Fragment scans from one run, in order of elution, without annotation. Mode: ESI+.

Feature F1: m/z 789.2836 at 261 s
69.0700,1|148.0746,1|153.0374,16|154.0399,2|165.0378,1|173.0380,2|193.0325,3|203.0822,7|204.0888,2|231.0771,100|232.0804,13|233.0824,2|234.0586,1|251.0856,6|252.0893,1|279.0805,100|280.0838,15|281.0799,4|299.1400,6|300.1423,1|319.1483,5|347.1434,68|348.1460,13|349.1432,5|393.2603,2

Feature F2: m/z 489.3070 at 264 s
97.0664,3|99.0439,3|109.1019,6|121.1025,3|123.0815,3|133.1015,3|136.0773,4|137.0968,5|149.0627,4|173.1342,4|177.0552,11|183.1383,3|189.0911,3|195.0652,3|203.1435,5|207.0658,100|208.0697,9|215.1419,4|233.0837,3|245.0832,11|247.0972,8|273.1122,5|299.1269,4|359.1522,3|367.1914,4|373.1671,5|409.2026,6|455.2400,5

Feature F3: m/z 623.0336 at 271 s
289.9436,4|329.9602,5|331.9568,5|351.9594,4|393.9717,14|413.9778,10|415.9722,8|455.9871,15|475.9941,14|477.9907,29|540.0079,82|541.0125,9|558.0162,29|559.0228,4|623.0330,100

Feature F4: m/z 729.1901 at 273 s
86.0601,10|97.0644,9|119.0842,14|123.0434,16|123.0822,8|135.0788,9|162.1033,10|181.0856,9|197.0813,10|209.0744,8|231.0753,32|232.0854,36|233.0918,49|237.1086,9|244.0859,8|245.0928,8|273.1611,19|294.2798,95|295.1495,13|295.2817,19|300.1469,68|301.1558,100|302.1590,12|312.2931,12|313.1620,18|368.2123,8|437.1961,34|438.1983,21

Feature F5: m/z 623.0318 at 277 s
123.0400,4|123.0805,4|329.9566,4|331.9545,6|351.9622,7|393.9717,15|413.9782,11|415.9719,9|455.9882,11|457.9870,4|475.9931,16|477.9897,30|478.9861,4|540.0073,75|541.0103,7|558.0151,25|623.0320,100

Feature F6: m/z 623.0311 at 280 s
269.9353,4|290.9306,4|331.9550,8|351.9629,4|353.9605,5|393.9706,17|413.9752,6|415.9714,6|455.9869,15|457.9873,6|475.9951,14|477.9883,31|540.0054,85|541.0079,7|558.0173,22|559.0185,4|623.0311,100

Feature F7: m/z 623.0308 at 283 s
97.0642,4|123.0813,4|197.0772,4|289.9422,4|331.9519,8|351.9619,7|352.9466,4|393.9704,18|413.9761,9|415.9727,11|429.2284,7|455.9859,12|475.9924,15|477.9901,28|478.9890,5|540.0071,91|541.0105,9|558.0162,26|623.0323,100

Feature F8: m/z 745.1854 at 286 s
123.0430,13|123.0815,13|137.0582,23|139.0513,31|161.0977,13|181.0827,14|193.0816,9|195.1019,10|197.0815,12|205.0955,20|209.0803,19|231.0764,21|232.0855,32|233.0911,33|237.1040,13|251.1246,12|255.1190,12|273.1569,17|281.2454,10|299.1394,31|300.1490,43|301.1575,100|302.1590,12|317.1536,38|318.1545,12|385.1845,15|427.2188,9|429.2251,10

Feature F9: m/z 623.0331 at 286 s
287.9492,4|291.9393,4|331.9558,6|351.9596,6|353.9553,4|393.9729,14|413.9774,12|415.9749,10|455.9861,15|457.9872,6|475.9936,20|477.9909,27|540.0067,80|541.0092,7|558.0170,27|623.0326,100

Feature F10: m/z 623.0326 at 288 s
287.9467,4|289.9429,6|329.9600,4|331.9520,9|333.9487,4|351.9594,5|353.9557,4|393.9718,14|413.9785,11|415.9753,10|455.9886,17|457.9851,6|475.9939,15|477.9905,34|478.9937,4|540.0056,75|541.0089,12|558.0148,28|623.0333,100

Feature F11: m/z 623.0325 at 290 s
289.9425,5|307.1526,6|331.9581,9|339.2548,4|351.9574,4|393.9719,12|413.9763,11|415.9709,9|455.9898,10|457.9849,4|475.9954,13|477.9894,30|478.9867,4|540.0070,82|541.0072,10|558.0177,19|623.0336,100

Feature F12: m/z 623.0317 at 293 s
125.9926,4|181.0833,4|290.9256,4|291.9435,4|329.9594,4|331.9516,7|351.9598,5|353.9594,4|393.9716,16|395.9693,5|413.9779,10|415.9702,7|455.9868,9|457.9825,5|475.9967,17|477.9891,28|540.0073,75|541.0120,12|558.0157,27|623.0347,100

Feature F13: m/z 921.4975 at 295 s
97.0663,7|123.0412,4|195.0667,4|197.0769,5|205.1595,6|207.0659,42|209.0800,7|235.1351,5|237.1078,6|253.1001,6|269.1368,7|273.1142,12|301.1474,5|329.1437,6|341.1354,5|361.1667,23|387.1939,4|411.2185,18|412.2220,12|427.2278,5|443.2419,100|444.2490,24|445.2476,6|459.2215,7|461.2394,7|462.2631,5|464.2695,5|483.2352,9

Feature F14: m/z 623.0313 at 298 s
123.0805,6|289.9440,4|300.1720,4|331.9539,8|351.9602,4|373.9682,4|393.9704,14|413.9773,9|415.9766,9|455.9879,16|457.9852,4|475.9920,17|477.9906,28|540.0071,81|541.0106,8|558.0156,22|559.0157,4|623.0326,100

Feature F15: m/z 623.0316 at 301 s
289.9431,4|331.9570,6|351.9594,5|393.9718,15|413.9732,8|415.9705,9|455.9869,9|457.9817,4|475.9953,14|477.9881,21|540.0073,67|541.0076,6|558.0169,25|559.0229,4|623.0312,100

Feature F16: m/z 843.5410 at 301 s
97.0660,7|123.0432,8|123.0808,4|137.0571,6|139.0751,5|179.0668,5|181.0818,7|195.1004,5|197.0774,5|207.0648,13|235.1319,4|251.1255,4|253.1046,6|253.1489,4|267.1169,4|269.1918,4|273.1115,5|347.1487,11|348.1535,4|411.1998,6|411.2881,5|415.2474,100|416.2543,23|429.2302,67|429.3009,7|430.2338,16|431.2312,4|471.2172,4

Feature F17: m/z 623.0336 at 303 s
97.0648,4|125.9937,4|289.9442,7|329.9604,4|331.9530,7|351.9616,4|393.9709,12|413.9774,10|415.9749,11|455.9862,13|457.9831,5|475.9938,17|477.9880,25|540.0062,74|541.0083,11|558.0164,25|559.0263,4|623.0323,100

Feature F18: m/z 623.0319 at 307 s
289.9434,6|291.9403,4|331.9547,11|351.9627,6|353.9542,4|373.9620,5|393.9706,12|413.9799,11|415.9713,15|455.9857,14|457.9809,5|475.9919,15|477.9895,35|540.0059,84|541.0084,15|558.0146,25|623.0320,100

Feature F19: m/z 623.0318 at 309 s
123.0814,4|289.9441,4|331.9535,8|333.9514,3|351.9606,6|393.9724,19|395.9662,4|413.9761,11|415.9740,9|455.9857,12|475.9942,16|477.9878,26|478.9830,4|540.0066,73|541.0091,7|558.0162,22|623.0321,100

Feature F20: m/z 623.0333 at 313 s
123.0437,4|137.0534,4|274.9304,4|289.9447,4|331.9516,7|333.9506,4|351.9620,5|393.9687,13|413.9763,10|415.9734,9|455.9875,11|457.9870,4|475.9953,12|477.9891,28|540.0067,71|541.0087,9|558.0175,23|623.0327,100

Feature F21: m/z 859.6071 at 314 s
97.0651,12|111.0809,15|113.0598,14|123.0430,28|137.0582,14|151.0758,12|179.1045,15|181.0818,17|183.0628,12|193.0833,17|197.0787,22|209.0759,14|237.1093,22|253.1085,15|255.1206,13|267.1190,16|269.1919,36|271.2053,62|272.2107,22|295.1527,17|355.2668,22|411.2895,50|413.3051,68|414.3128,23|429.3017,100|430.3067,27|431.3155,84|432.3165,21

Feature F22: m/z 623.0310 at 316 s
269.9373,4|289.9412,4|331.9540,7|351.9591,6|353.9567,4|373.9649,5|393.9721,16|413.9783,7|415.9723,13|455.9857,13|475.9932,13|477.9881,28|478.9902,4|540.0058,70|541.0066,11|558.0173,21|559.0236,4|623.0320,100

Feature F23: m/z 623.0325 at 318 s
123.0415,4|137.0567,3|247.9360,4|289.9446,5|295.1167,5|295.1515,5|309.9518,4|323.1492,4|331.9537,12|351.9595,7|353.9569,5|373.9650,4|393.9708,15|413.9755,12|415.9747,11|455.9899,12|457.9795,6|475.9922,17|477.9923,26|478.9898,4|540.0065,77|541.0096,11|558.0162,25|559.0172,4|623.0340,100

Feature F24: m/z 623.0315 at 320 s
97.0636,4|123.0416,5|125.9909,5|137.0575,4|181.0843,5|237.1095,4|331.9567,7|351.9624,6|353.9555,5|373.9622,4|393.9723,19|395.9681,4|413.9779,11|415.9726,12|455.9869,19|457.9847,6|475.9954,18|477.9891,32|478.9881,6|540.0052,90|541.0121,12|558.0153,26|623.0323,100

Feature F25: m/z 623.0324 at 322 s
289.9413,6|331.9513,7|333.9470,4|351.9612,7|353.9561,4|393.9719,13|413.9806,9|415.9724,11|455.9894,12|475.9961,17|477.9918,28|540.0073,81|541.0100,8|558.0160,22|623.0318,100

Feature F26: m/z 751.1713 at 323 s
101.0611,3|111.0792,2|123.0419,2|123.0797,3|167.0691,2|169.0918,2|181.0838,3|193.0809,3|197.0748,2|209.0766,3|221.1178,2|223.0929,2|227.1307,2|237.1114,3|255.0750,2|255.1177,3|293.1306,2|322.1296,40|323.1373,100|324.1398,15|325.1544,2|335.1555,2|341.1487,7|365.1840,2|369.1510,2|387.0826,14|387.1956,2|622.2840,3

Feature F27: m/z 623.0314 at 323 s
137.0573,4|245.9365,4|289.9439,6|331.9552,7|349.9725,3|351.9601,6|353.9571,4|373.9636,5|393.9713,18|413.9782,13|415.9732,8|455.9863,11|475.9976,17|477.9897,26|478.9865,4|540.0057,78|541.0089,8|558.0140,21|559.0196,4|623.0323,100

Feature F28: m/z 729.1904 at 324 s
107.0495,3|111.0556,3|113.0596,1|123.0423,3|137.0576,3|139.0504,18|148.0753,7|149.0835,2|162.0896,5|203.0836,3|204.0894,9|205.0977,27|206.1023,2|231.0774,13|232.0843,52|233.0914,27|234.0952,3|237.1116,2|239.0883,2|273.1612,22|274.1652,4|297.0370,7|300.1475,53|301.1549,100|302.1586,17|303.1628,2|365.0995,5|727.4604,10

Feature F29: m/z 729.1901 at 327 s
123.0418,4|137.0593,3|139.0485,7|148.0744,3|162.0939,2|170.9922,2|203.0812,2|204.0882,12|205.0969,14|223.0978,2|231.0764,25|232.0848,79|233.0909,24|234.0927,2|235.0555,2|253.1070,2|255.1223,2|263.0484,2|273.1613,9|297.0373,15|298.0397,2|300.1479,100|301.1546,75|302.1581,14|303.1610,2|365.0995,10|366.0994,2|383.2166,2

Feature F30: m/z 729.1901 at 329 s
97.0646,5|123.0422,9|137.0560,10|139.0521,7|148.0758,5|193.0863,4|197.0787,6|204.0897,11|205.0968,14|209.0818,7|231.0773,25|232.0843,81|233.0913,27|237.1088,8|239.0910,5|253.1070,4|255.1195,8|273.1610,9|297.0371,10|300.1479,100|301.1540,68|302.1590,10|324.2914,10|325.2984,4|365.0987,8|383.2171,5|403.1921,4|409.1796,5

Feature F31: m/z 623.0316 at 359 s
289.9414,5|295.1553,4|331.9561,7|351.9619,6|353.9553,4|393.9687,13|413.9773,8|415.9738,10|455.9877,13|457.9818,4|475.9914,16|477.9912,30|540.0054,75|541.0070,10|558.0151,23|623.0309,100

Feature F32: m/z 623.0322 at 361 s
123.0420,8|123.0814,5|137.0579,6|181.0852,6|209.0764,3|279.1182,3|289.9457,4|329.9602,3|331.9568,6|333.9477,4|351.9584,3|373.9689,3|393.9730,11|413.9794,11|415.9744,8|455.9890,13|457.9809,3|475.9955,13|477.9908,33|540.0070,83|541.0073,8|558.0148,24|620.4516,5|623.0332,100

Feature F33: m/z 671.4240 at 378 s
109.1008,4|123.0435,9|123.0805,7|137.0573,7|139.0749,5|179.0684,4|181.0858,8|193.0829,5|197.0823,7|209.0821,4|223.0963,7|237.1099,8|253.1050,5|255.1205,9|279.1565,4|311.1486,4|313.1632,5|323.1482,4|329.1609,7|360.2144,84|361.2231,16|369.1872,4|385.1835,7|397.1840,4|407.2409,86|408.2434,25|450.2686,6|671.4247,100

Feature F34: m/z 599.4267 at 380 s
123.0428,42|169.0507,24|179.0349,28|181.0833,31|204.1382,16|209.0797,21|230.1173,87|231.1221,17|232.1344,100|237.1079,17|248.1281,16|267.1201,16|274.1078,19|276.1244,100|277.1268,16|278.1385,15|294.1347,34|295.1178,17|302.1043,67|304.1193,58|322.1286,83|323.1346,18|329.1557,16|332.1854,23|378.1935,18|546.3030,87|547.3064,18|548.3193,18

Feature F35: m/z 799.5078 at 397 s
123.0438,4|123.0818,2|137.0581,4|137.0953,2|151.0731,3|181.0835,3|195.0998,2|197.0802,2|209.0807,2|219.1230,2|223.0957,2|237.1106,3|253.1069,2|255.1199,2|261.2235,3|279.1563,3|295.1515,2|311.1475,2|360.2141,2|399.1988,2|407.2415,45|408.2455,10|441.2094,2|488.2985,32|489.3008,9|663.4077,13|664.4120,4|799.5090,100

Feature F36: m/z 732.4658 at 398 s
602.3287,1|676.4028,6|677.4091,2|730.4498,8|732.4657,100

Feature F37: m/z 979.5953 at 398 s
97.0653,1|123.0412,1|137.0602,1|195.0994,1|197.0759,1|209.0807,1|223.0984,1|251.0939,1|253.1061,1|261.2247,1|267.1132,1|269.1356,1|335.2567,1|353.2665,1|354.2693,1|501.2327,1|537.3011,1|545.2555,1|616.5051,1|627.3931,2|646.4222,1|649.3959,1|699.3561,6|700.3619,2|732.4609,2|976.5963,2|977.5746,2|979.5953,100

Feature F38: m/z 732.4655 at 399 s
602.3304,1|620.3397,1|674.3870,1|676.4019,6|677.4050,2|730.4502,21|732.4656,100

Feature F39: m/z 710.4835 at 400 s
179.0346,16|256.1350,20|284.1294,92|285.1325,18|286.1437,38|300.1244,15|302.1392,78|304.1547,17|312.1235,23|314.1370,22|328.1177,15|330.1340,100|331.1370,23|332.1495,18|346.1303,16|348.1458,60|358.1278,24|358.2030,37|374.1247,49|376.1401,76|377.1414,18|386.1969,68|387.1987,20|394.1491,33|404.2086,30|430.1844,16|450.2132,16|460.2700,21

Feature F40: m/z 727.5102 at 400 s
123.0410,41|137.0583,22|195.0997,18|209.0785,18|235.1295,19|237.1090,24|255.1208,24|279.1577,37|284.1289,48|286.1451,22|302.1383,36|330.1352,46|346.1304,22|348.1455,31|358.1289,18|358.2013,46|367.1729,25|369.1898,21|374.1240,27|376.1404,65|385.1838,20|386.1983,62|387.1963,24|394.1503,26|460.2695,25|674.3842,100|675.3889,33|676.3993,54

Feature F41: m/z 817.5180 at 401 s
115.0758,3|123.0416,8|137.0558,5|139.0779,3|181.0850,6|193.0887,2|195.0991,3|197.0783,4|209.0760,3|221.1172,3|237.1072,5|239.1292,3|253.1070,5|255.1215,3|311.1495,3|353.1580,3|381.1916,3|383.2071,3|385.1865,8|401.1740,2|415.1940,3|444.2303,3|459.2167,3|469.2325,2|558.3743,2|814.5182,3|815.5513,3|817.5177,100

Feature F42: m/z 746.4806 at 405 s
123.0428,2|123.0816,1|137.0570,2|181.0843,2|195.0998,2|197.0782,2|209.0807,2|237.1102,1|253.1063,1|255.1218,2|295.1501,1|311.1446,1|318.1726,1|329.1581,2|357.1516,1|385.1827,1|387.1998,1|403.1964,1|413.2665,2|415.1981,1|453.1936,1|685.4698,2|688.4041,3|689.4096,1|690.4182,5|691.4188,2|744.4653,64|746.4805,100

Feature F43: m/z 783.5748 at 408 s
123.0416,1|137.0570,1|184.0734,8|189.0177,1|281.1736,1|301.1424,6|302.1456,1|391.2811,1|393.2984,100|394.3024,23|395.3045,3|413.2672,60|414.2711,15|415.2721,2

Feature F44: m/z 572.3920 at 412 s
109.1010,26|123.0415,100|123.0793,30|137.0581,46|179.0694,32|179.1055,37|181.0843,69|183.0649,33|195.0995,56|197.0780,57|207.0996,24|209.0774,47|223.0974,34|237.1102,47|239.1234,26|253.1034,34|253.1419,29|255.1207,60|267.1226,27|269.1404,24|281.1366,23|295.1504,30|297.1295,23|311.1442,36|313.1665,54|327.1446,25|329.1579,56|383.2053,26

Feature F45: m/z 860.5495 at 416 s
123.0420,1|804.4895,3|805.4866,1|858.5342,7|860.5493,100

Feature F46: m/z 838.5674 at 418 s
328.1537,12|338.1401,30|339.1418,9|356.1501,37|357.1538,9|374.1604,17|384.1438,47|385.1485,11|402.1560,100|403.1586,24|412.2123,15|420.1674,34|421.1704,9|430.1490,15|430.2235,10|440.2073,23|448.1604,46|449.1653,12|458.2181,44|459.2228,21|476.2277,11|504.2240,21|505.2292,9|514.2834,33|515.2830,16|532.2914,13|588.3566,13|634.3581,10

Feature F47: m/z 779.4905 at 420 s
123.0415,1|123.0817,1|137.0567,1|165.0908,1|181.0840,1|184.0742,3|209.0760,1|223.0959,1|251.1275,1|255.1201,1|277.1054,1|295.1144,1|351.1802,1|381.1921,1|387.1929,1|649.3534,1|721.4159,2|722.4208,1|723.4285,5|724.4282,1|725.4283,1|776.5300,1|777.4763,31|779.4908,100

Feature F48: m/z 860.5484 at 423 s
123.0416,20|137.0592,10|179.1059,6|181.0833,11|183.0609,6|195.0987,12|197.0794,17|207.0992,6|209.0791,12|211.0931,6|223.0935,7|237.1084,9|251.1247,9|253.1411,9|255.1203,8|266.1520,6|279.1564,6|309.1311,6|385.1826,8|425.2152,7|439.2263,6|443.2257,8|473.2296,7|515.2470,5|527.2953,6|857.5726,8|858.5374,20|860.5482,100

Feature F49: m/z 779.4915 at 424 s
97.0672,1|123.0433,2|137.0562,1|165.0529,1|169.0843,1|181.0860,2|184.0735,6|195.0991,2|197.0795,2|209.0771,1|223.0933,1|237.1098,1|255.1225,1|279.1555,1|295.1162,1|311.1486,1|329.1584,1|380.3402,1|403.1917,1|409.2156,1|437.2134,1|649.3612,1|721.4101,1|723.4296,5|724.4305,2|776.5485,1|777.4758,17|779.4917,100

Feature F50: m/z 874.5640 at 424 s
122.0969,1|123.0421,2|137.0582,1|181.0843,2|195.0983,2|197.0795,1|209.0782,1|223.0926,1|253.1052,2|255.1227,1|267.1183,1|269.1374,1|329.1619,1|369.1861,1|381.1938,1|383.1691,1|385.1834,1|439.2263,1|441.2145,1|457.2047,1|459.2336,1|515.2606,1|812.5297,1|816.4909,3|818.5026,2|819.5043,1|872.5481,76|874.5638,100

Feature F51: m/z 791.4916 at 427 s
661.3582,1|735.4285,5|736.4305,2|791.4917,100

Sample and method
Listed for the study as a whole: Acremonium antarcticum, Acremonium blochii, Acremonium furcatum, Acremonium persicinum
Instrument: impact HD
Preparation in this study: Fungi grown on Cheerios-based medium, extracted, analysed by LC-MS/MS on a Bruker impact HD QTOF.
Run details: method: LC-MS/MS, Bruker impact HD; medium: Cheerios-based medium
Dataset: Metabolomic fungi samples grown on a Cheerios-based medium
